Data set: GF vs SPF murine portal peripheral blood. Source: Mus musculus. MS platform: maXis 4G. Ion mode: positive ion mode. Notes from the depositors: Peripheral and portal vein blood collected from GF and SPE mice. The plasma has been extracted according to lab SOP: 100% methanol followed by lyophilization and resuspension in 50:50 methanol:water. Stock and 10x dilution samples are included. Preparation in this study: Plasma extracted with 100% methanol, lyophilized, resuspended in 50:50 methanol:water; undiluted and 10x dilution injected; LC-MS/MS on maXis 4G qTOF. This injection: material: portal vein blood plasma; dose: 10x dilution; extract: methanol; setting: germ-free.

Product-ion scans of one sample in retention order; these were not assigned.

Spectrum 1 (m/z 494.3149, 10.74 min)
{"mz": [494.3191,492.7768,492.2734,491.3078,479.3442,476.4310,467.8456,435.0690,380.2037,367.1052,363.1707,357.1877,334.1593,310.2802,309.2809,270.0716,262.0809,250.1586,247.9126,230.1215,227.8799,209.0789,201.9206,201.8850,185.1303,184.0704,182.0824,178.0072,177.0887,165.0503,155.0987,154.1203,146.1044,140.0763,121.0644,89.0588],
 "intensity": [100,15,24,16,13,18,14,22,23,13,19,13,21,13,44,15,15,13,19,15,15,36,18,17,21,33,15,15,19,17,19,13,14,16,15,15]}

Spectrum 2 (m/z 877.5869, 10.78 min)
{"mz": [877.5869,876.0311,875.5221,875.4556,874.5912,874.4962,874.0174,873.5125,824.5573,818.6047,812.5289,701.4726,696.5078,655.1362,617.4028,595.3252,552.3262,550.2419,506.3563,503.7274,491.3000,467.7762,441.2541,396.9585,354.3093,341.3308,305.1684,269.0942,219.9410,194.0885,185.0806,184.9909,184.0744,180.9576,168.9724,125.0621],
 "intensity": [100,2,6,2,7,2,3,4,2,2,2,2,2,2,3,5,2,2,2,2,3,2,3,2,2,2,2,2,2,2,4,2,19,2,2,2]}

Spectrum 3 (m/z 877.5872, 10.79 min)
{"mz": [877.5844,875.5749,875.3381,874.5445,873.6320,873.5519,866.4857,857.9620,835.9498,812.7521,735.3691,695.3751,688.3518,621.3747,616.1865,613.3491,595.3447,595.3193,578.4755,525.3176,516.3206,499.1896,480.1868,476.3745,437.2305,423.2484,413.1015,367.2040,336.8991,268.2677,228.1307,213.1501,184.0745,159.0809,146.9818,97.0680],
 "intensity": [100,8,3,11,5,13,3,3,3,3,4,5,3,3,3,4,6,4,3,3,4,4,3,3,3,3,3,3,3,3,3,3,23,3,3,3]}

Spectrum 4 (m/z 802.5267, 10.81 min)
{"mz": [802.5228,800.5541,786.5348,619.4645,597.5039,571.1748,185.0768,184.0737,146.9836,125.0018,86.0980],
 "intensity": [19,1,1,1,1,1,5,100,3,6,2]}

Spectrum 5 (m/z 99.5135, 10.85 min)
{"mz": [98.0096,97.0098,93.0025,90.9494,89.0041,88.0029,87.0049],
 "intensity": [19,100,10,14,16,24,14]}

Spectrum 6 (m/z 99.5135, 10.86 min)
{"mz": [98.0088,97.0735,97.0093,96.0086,89.0059,88.0045,87.0059,79.0001],
 "intensity": [21,6,100,7,19,48,73,13]}

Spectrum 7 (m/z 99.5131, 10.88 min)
{"mz": [98.0079,96.0105,93.0014,88.0050,87.0058,78.9988],
 "intensity": [26,22,17,100,41,30]}

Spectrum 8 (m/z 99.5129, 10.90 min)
{"mz": [98.0078,97.9963,97.0094,96.0103,93.0050,89.0017,88.0052,87.0010,83.0858,79.0013],
 "intensity": [31,33,90,100,27,43,100,52,25,40]}

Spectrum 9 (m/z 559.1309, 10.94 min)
{"mz": [559.1301,519.7295,476.3090,475.6909,431.9332,425.9673,374.0988,373.1034,372.1005,367.1594,357.0679,355.0609,334.1713,303.8465,302.0557,299.0619,287.0082,285.0082,281.0482,269.1364,256.1235,254.8190,227.0378,226.0449,224.0668,221.1356,209.0789,209.0311,208.1746,203.0601,185.9479,161.0168,149.0306,137.0550,119.0900,86.0753],
 "intensity": [100,2,2,3,2,2,4,11,2,2,8,2,2,2,2,4,4,2,4,2,2,2,3,4,3,2,4,2,2,2,2,2,2,2,2,2]}

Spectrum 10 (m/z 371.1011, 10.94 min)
{"mz": [369.1884,357.0676,356.0699,355.0703,303.0167,299.0645,287.0131,286.0125,285.7025,285.0109,282.0513,269.9745,268.9766,267.0027,250.9671,223.0680,209.0754,198.9661,197.0868,183.0726,167.0463,153.9780,149.0469,147.0651,141.0909,138.9048,131.0632,129.0571,127.0742,119.0824,117.0737,113.0527,101.0600,95.0852,95.0469,91.0594],
 "intensity": [22,25,35,100,15,10,8,14,11,54,10,9,15,15,19,7,7,7,9,8,9,9,10,28,8,8,10,66,9,8,8,12,15,9,9,29]}

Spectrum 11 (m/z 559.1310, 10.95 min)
{"mz": [559.1313,557.4253,557.3331,555.4063,415.7161,375.0893,374.1069,373.1010,372.1101,371.0995,367.1713,358.0683,357.0720,356.0699,302.0606,301.0580,299.0746,287.0089,286.0092,285.0319,285.0083,283.0565,281.1096,268.9988,259.0809,231.1532,228.0385,227.0411,225.0447,223.0684,211.0075,209.0295,207.0337,193.0896,165.0947,133.0916],
 "intensity": [100,1,1,1,1,1,2,8,1,2,1,3,4,2,1,2,2,2,1,2,1,2,1,2,1,1,1,2,4,5,1,1,3,1,1,1]}

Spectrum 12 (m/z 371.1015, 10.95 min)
{"mz": [369.1819,369.1540,357.0685,356.0710,355.0706,351.1487,345.2481,303.0305,301.0649,287.0069,286.0137,285.0125,278.9816,270.9915,268.9784,267.0010,250.0175,236.8776,229.9186,222.9332,217.1986,209.0757,209.0215,181.0445,171.0330,165.9162,148.0846,148.0686,147.0691,140.0456,130.0561,129.0534,115.0273,111.0509,101.0613,91.0573],
 "intensity": [5,6,15,37,100,6,5,5,7,9,27,64,6,5,9,50,9,4,4,5,5,5,5,5,5,6,6,5,10,5,5,26,6,11,11,12]}

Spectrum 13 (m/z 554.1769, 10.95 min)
{"mz": [551.6285,445.1169,374.0918,373.0998,372.1009,371.1012,371.0367,359.0354,357.0655,356.0708,355.0687,301.0568,300.0620,299.0645,297.0974,287.0064,286.0112,285.0108,283.0281,282.0551,281.0522,269.0037,267.9983,266.9989,265.0190,250.9661,227.0422,227.0231,226.0439,225.0452,224.0644,223.0643,208.0348,207.0351,149.0523,133.9825],
 "intensity": [6,5,7,17,46,100,5,14,7,17,29,12,14,28,9,5,20,26,9,5,24,6,8,18,7,12,11,9,11,49,14,69,9,27,6,4]}

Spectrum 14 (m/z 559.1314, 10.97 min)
{"mz": [559.1310,557.4672,557.3229,543.4658,525.2563,510.2529,445.3893,419.2630,415.2707,414.7588,407.4305,398.1833,374.1041,373.0921,357.0724,356.0670,312.1893,301.0627,288.0143,283.1102,281.0580,269.1399,268.1262,248.8259,227.0428,226.0404,225.0688,223.0715,219.0209,210.9566,168.9950,166.0631,157.0333,99.0465,97.0636,86.0962],
 "intensity": [100,3,3,2,2,2,2,2,2,4,3,3,4,7,5,4,2,3,3,2,3,3,2,3,2,6,3,2,3,2,2,3,3,2,3,2]}

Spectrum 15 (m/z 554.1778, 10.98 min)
{"mz": [552.2822,551.8926,551.6328,551.2665,550.6234,550.1514,536.9979,528.9822,492.3507,414.7701,373.1076,372.1024,371.1026,356.0684,355.0742,311.7874,299.0641,297.0798,296.8843,287.0016,285.0092,282.0489,281.0510,266.9998,265.0135,260.0936,258.9628,255.1206,229.0209,227.0439,225.0450,224.0660,223.0626,207.0340,205.0509,195.1011],
 "intensity": [9,9,30,12,21,10,17,10,8,15,22,31,100,19,56,9,18,12,10,9,24,8,11,9,11,10,10,10,10,20,42,33,47,10,8,13]}

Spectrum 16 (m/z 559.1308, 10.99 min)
{"mz": [559.1260,557.5496,557.2634,522.0383,501.3989,487.2885,478.3536,415.2720,414.7583,409.2375,386.2912,385.1827,372.0948,369.2051,364.2239,348.1476,341.1235,333.1497,298.1443,283.2437,282.1478,281.0620,259.1550,249.9858,245.0449,239.1281,226.0547,225.0582,223.0877,215.9886,209.1096,184.0777,178.1337,165.1147,101.0424,98.9587],
 "intensity": [100,12,28,11,12,12,16,18,26,17,12,12,23,16,12,14,13,11,12,12,15,17,12,15,12,11,20,11,12,18,12,11,13,11,12,12]}

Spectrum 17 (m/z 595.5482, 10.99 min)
{"mz": [595.5493,593.6074,593.4709,507.4264,478.3253,463.0103,456.1610,449.1234,434.2480,343.2728,338.3464,293.1945,291.7527,256.2018,245.0702,222.0798,193.0821,184.0749,182.7875,179.0678,177.1188,169.1123,166.0545,154.9618,153.0582,151.0779,149.1334,131.0929,125.0623,121.0662,112.9882,112.1168,111.0623,104.1097,99.0466,77.0085],
 "intensity": [100,5,4,5,11,4,7,4,4,5,5,5,6,4,5,4,4,7,4,4,6,6,4,5,4,4,4,7,4,5,5,4,4,4,5,4]}

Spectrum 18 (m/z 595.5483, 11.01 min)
{"mz": [595.5465,577.5377,564.8969,494.1639,478.3205,453.2081,408.9922,325.1132,314.7638,305.1814,295.1668,293.1034,289.1573,276.0293,271.8069,250.2618,247.1572,237.0692,212.1011,197.0993,197.0793,197.0506,184.0732,180.9066,175.0099,173.0092,170.0497,160.8790,156.1095,146.0203,145.0648,140.0709,124.9985,123.0389,89.0611,80.9501],
 "intensity": [100,9,7,5,13,5,5,5,5,6,5,7,5,5,5,5,6,5,7,5,5,6,19,6,7,5,6,5,7,5,6,5,6,5,7,6]}

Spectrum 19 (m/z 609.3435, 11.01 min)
{"mz": [607.3184,606.7072,606.3094,595.5649,572.2997,553.1425,552.3051,538.7869,479.3309,441.2201,428.9596,393.7328,387.2963,380.1250,329.2344,329.1763,327.2348,285.0075,279.2777,279.1477,255.1041,242.7969,230.1092,229.0715,202.1098,195.1192,193.1177,183.0597,174.9637,173.0154,161.0133,151.0870,136.0586,133.0878,115.0778,80.9498],
 "intensity": [100,42,32,53,76,30,32,36,31,46,33,32,31,38,31,38,36,34,38,30,38,32,47,34,33,73,43,36,33,32,48,33,39,49,37,31]}

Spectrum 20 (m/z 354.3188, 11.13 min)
{"mz": [354.3197,350.3423,349.3136,333.2995,332.3048,331.3047,314.2957,313.2924,311.3190,295.2839,264.2647,230.1458,184.0753,151.1575,147.0831,142.1118,141.1162,131.0883,130.0776,129.0694,123.0647,117.0739,113.0837,111.1260,111.0765,102.0548,101.0419,99.0636,98.1062,97.0466,95.0174,87.1018,85.0481,77.0426,77.0067,75.0267],
 "intensity": [55,4,14,4,14,100,6,39,6,4,5,5,8,4,12,4,4,7,5,5,4,12,7,4,4,4,6,9,4,5,12,4,6,4,19,11]}

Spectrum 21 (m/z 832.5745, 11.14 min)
{"mz": [832.5709,830.5523,830.4918,829.5010,828.5319,813.5399,802.0481,797.5625,794.5125,792.5334,656.4955,655.4896,645.4793,586.2592,524.0082,510.2517,465.2326,455.2324,432.2885,415.1794,414.7511,407.2003,270.1392,245.9682,222.0967,197.0790,185.0784,184.0739,178.0892,170.9931,165.0567,151.1493,146.9814,125.0013,87.0993,86.0986],
 "intensity": [17,7,2,5,3,2,2,3,1,1,1,2,2,1,1,1,2,1,1,2,1,1,1,1,1,3,8,100,2,1,1,1,3,12,1,4]}

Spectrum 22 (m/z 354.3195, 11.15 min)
{"mz": [354.3168,352.2859,350.3134,349.3146,333.3039,333.1494,332.3054,331.3023,329.2820,314.2879,313.2903,296.2834,295.2839,285.2634,264.2605,184.0717,171.0959,147.0839,139.0785,131.0883,122.0693,121.0698,117.0763,113.0764,111.0633,101.0461,99.0629,97.1019,95.0165,93.0390,85.1019,85.0443,83.0851,79.0223,77.0075,75.0262],
 "intensity": [41,4,4,7,4,3,35,100,5,4,27,5,5,3,4,4,3,10,5,15,3,6,13,3,4,3,8,3,7,4,3,4,7,3,14,6]}

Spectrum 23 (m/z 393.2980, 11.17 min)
{"mz": [393.2962,391.2678,391.2470,391.1977,385.2128,371.7652,369.2874,360.2901,359.7361,353.2848,333.2051,333.1556,329.0756,303.1896,277.0593,269.0676,267.1259,242.1437,223.0714,214.9708,195.1339,184.0736,183.9870,167.0674,165.0888,152.9960,152.9386,149.0254,146.0774,139.1096,111.0805,109.1035,93.0731,86.0959,85.1056,80.9493],
 "intensity": [100,5,5,4,4,4,6,5,8,9,6,4,4,4,4,5,5,8,4,4,4,10,3,5,4,5,6,6,6,4,4,4,5,5,4,7]}

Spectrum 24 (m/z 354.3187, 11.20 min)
{"mz": [354.3233,349.3091,348.1879,335.3329,333.3038,332.3076,331.3031,329.2854,315.2904,314.2904,313.2943,312.3289,295.2830,293.2509,267.1338,230.1373,181.0054,151.1043,149.1028,147.0839,145.1066,131.0901,123.0436,121.0718,117.0737,113.0806,111.1215,107.0508,105.0738,99.0631,97.1007,95.0146,85.1013,85.0496,77.0062,75.0267],
 "intensity": [34,20,3,3,7,30,100,4,4,9,24,5,3,5,3,5,5,4,7,14,5,13,3,5,4,8,3,5,4,8,3,5,6,6,9,8]}

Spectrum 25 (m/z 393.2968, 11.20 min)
{"mz": [393.2976,391.2365,391.1757,377.3388,368.7843,368.2888,359.1588,353.2774,350.9873,350.2415,349.1898,331.1939,320.8169,307.1479,293.2146,267.1314,260.2050,237.0692,223.8802,221.1520,184.8849,184.0753,167.0377,155.0251,149.0251,139.1157,121.0656,116.1138,99.0428],
 "intensity": [100,5,2,5,5,7,4,5,4,5,4,3,5,4,5,7,4,3,4,7,3,14,5,4,3,5,3,3,5]}

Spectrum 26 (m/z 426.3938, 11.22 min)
{"mz": [426.3889,424.2729,419.2688,409.3804,408.8302,408.3812,390.1971,385.2280,381.3843,380.3931,370.1337,364.2111,321.1252,281.1745,280.9268,242.2821,242.1495,238.1135,237.1150,215.0123,207.8508,207.1001,203.0205,197.0814,195.0438,185.9939,184.1380,184.0767,182.0933,163.1099,163.0153,159.0738,138.1284,124.0449,121.1045,90.9772],
 "intensity": [57,12,10,17,15,100,12,11,10,12,14,10,10,12,11,42,11,11,10,10,11,9,12,9,11,15,20,11,10,14,14,9,40,11,16,10]}

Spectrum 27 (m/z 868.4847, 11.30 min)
{"mz": [868.4838,866.5125,866.1892,865.1193,864.5980,811.5103,810.5275,788.5374,780.5499,778.5302,752.4557,751.4481,673.5944,628.4721,627.4570,608.3851,608.1983,607.0017,565.4075,504.3553,467.2766,437.1762,391.7678,390.0587,333.2114,327.1682,326.1816,301.1536,242.0180,209.0730,186.0791,184.0743,177.1165,163.0139,155.0719,86.0982],
 "intensity": [84,29,16,15,17,28,60,22,15,16,34,47,21,35,86,16,16,15,13,15,16,17,13,14,14,15,13,15,14,13,21,100,16,16,18,16]}

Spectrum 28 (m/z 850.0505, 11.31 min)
{"mz": [850.0408,847.5513,831.2067,812.5173,809.0081,808.0027,675.9969,675.9655,604.2073,521.3190,499.1079,353.9223,340.8383,319.2299,297.0766,293.9808,283.9391,281.1142,279.2065,275.0393,267.1219,250.9879,248.9180,227.9227,210.0927,208.0301,184.0738,167.0664,163.0128,143.0888,137.0527,124.9992,123.0432,109.0683,97.0644,93.0144],
 "intensity": [12,4,5,5,18,58,5,5,4,6,4,4,4,4,4,4,4,4,4,4,5,4,6,9,4,4,100,4,4,4,4,4,4,4,7,4]}

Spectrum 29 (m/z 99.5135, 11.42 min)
{"mz": [98.0067,97.0104,89.0032,88.0042,79.9968,78.9996],
 "intensity": [27,96,35,100,12,29]}

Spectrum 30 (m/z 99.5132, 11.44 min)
{"mz": [98.0090,97.0102,93.0029,89.0028,88.0597,88.0053,77.9998],
 "intensity": [32,100,11,16,3,52,11]}

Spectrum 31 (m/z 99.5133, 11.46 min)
{"mz": [98.0088,97.0753,97.0112,89.0017,88.0044,84.9947,80.9415],
 "intensity": [15,14,68,33,100,10,21]}

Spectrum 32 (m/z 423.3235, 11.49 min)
{"mz": [423.3248,421.2340,421.1931,368.1402,364.1505,361.2194,351.1751,349.1689,346.0709,343.9413,316.8964,305.1711,296.1057,295.1568,283.2848,283.0879,282.2825,277.1484,275.2042,270.3255,260.0444,255.0310,249.0724,214.0442,206.1603,200.0141,184.0722,181.0803,178.9879,177.0883,163.0254,145.0176,123.1184,111.1198,111.0981,90.0924],
 "intensity": [100,19,18,9,8,11,8,13,9,8,11,8,9,10,9,8,10,9,8,8,10,13,8,9,11,8,12,8,10,10,10,9,10,14,8,9]}

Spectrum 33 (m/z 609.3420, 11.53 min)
{"mz": [609.3434,607.3299,607.2734,588.5150,553.2836,516.4274,478.3251,429.0902,398.2334,372.1052,371.0919,355.0705,353.1607,341.0323,337.1553,305.1570,299.0697,288.0386,287.1403,285.1320,283.2712,263.1509,255.1187,252.1323,221.0699,215.0320,207.1026,188.1044,184.0696,179.0666,164.9914,163.1135,163.0712,158.0908,152.0614,123.0446],
 "intensity": [100,3,8,3,2,3,3,5,3,3,3,3,4,3,4,3,3,3,3,3,2,2,2,3,3,3,3,3,7,4,3,3,3,2,3,3]}

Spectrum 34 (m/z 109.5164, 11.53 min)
{"mz": [106.0163,105.9997,99.0137,98.9481,98.0139,97.0098,96.0097,89.0023,88.0055,87.0052,86.0091,83.9963,82.9379,80.9425,78.9971,77.9987],
 "intensity": [46,9,11,4,18,100,11,8,70,30,3,9,7,9,21,10]}

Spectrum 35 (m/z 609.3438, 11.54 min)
{"mz": [609.3420,607.3320,606.2938,586.6603,552.2540,547.2443,477.2256,467.3124,436.0975,377.2024,369.1436,359.0497,339.6701,311.1851,311.1436,308.2893,301.1442,293.2097,293.0925,285.0131,283.2637,251.0456,240.1073,235.0973,219.0912,211.0874,199.0894,195.0645,182.0904,174.0213,155.0178,150.0678,143.0751,140.0710,129.0919,100.0361],
 "intensity": [100,5,3,3,3,3,3,3,3,3,3,4,4,3,3,3,3,3,4,4,9,4,3,4,3,3,3,3,3,3,3,3,3,3,3,3]}

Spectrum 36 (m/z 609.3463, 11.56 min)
{"mz": [609.3450,607.4762,607.3212,593.3353,568.3003,554.2119,510.6853,496.2915,478.3288,477.2572,442.7878,436.7451,405.2983,376.8712,371.1082,363.2331,335.1690,317.2130,313.2712,299.9634,299.9301,293.1318,286.2272,285.0051,267.1584,198.0497,195.1088,184.0710,157.0841,153.0575,137.0492,133.0857,125.1318,123.0422,112.9556,109.0994],
 "intensity": [100,3,18,3,2,3,3,3,4,3,3,3,3,3,5,3,3,4,3,3,3,2,3,5,2,2,2,6,2,3,4,3,3,3,3,3]}

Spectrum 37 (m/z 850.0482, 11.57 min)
{"mz": [850.0405,848.5235,809.0036,807.9985,685.4554,685.4194,677.4600,623.2162,621.9017,601.6221,578.2098,550.3210,543.9551,507.4715,492.5774,491.3709,441.2268,383.1946,379.0243,373.1003,319.9385,299.9255,278.9695,277.1369,267.0088,248.9215,243.9428,237.1087,228.9135,215.9716,185.0771,184.0746,166.0590,161.0966,155.0927,125.0014],
 "intensity": [19,8,18,73,6,7,6,6,6,7,6,6,7,6,6,6,6,9,5,6,8,8,6,7,9,6,7,6,9,7,8,100,6,6,8,10]}

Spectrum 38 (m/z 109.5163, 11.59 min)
{"mz": [107.0200,106.0149,100.9507,98.9492,98.0020,97.0771,97.0105,96.0107,88.0051,82.9377,78.9996],
 "intensity": [11,46,13,10,34,4,100,12,61,6,38]}

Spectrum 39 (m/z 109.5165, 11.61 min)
{"mz": [106.0160,98.9597,98.0142,97.0110,96.0082,91.9431,88.0038,87.0040,80.9395,78.9998],
 "intensity": [51,27,36,100,22,10,40,10,29,38]}

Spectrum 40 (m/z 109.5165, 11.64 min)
{"mz": [107.0202,106.0153,105.0190,101.0706,98.9504,98.0153,97.0861,97.0099,96.0020,95.9560,93.0038,89.0078,88.0051,83.9991,80.9419,78.9990],
 "intensity": [5,55,9,4,8,32,8,100,7,6,8,6,96,9,3,18]}
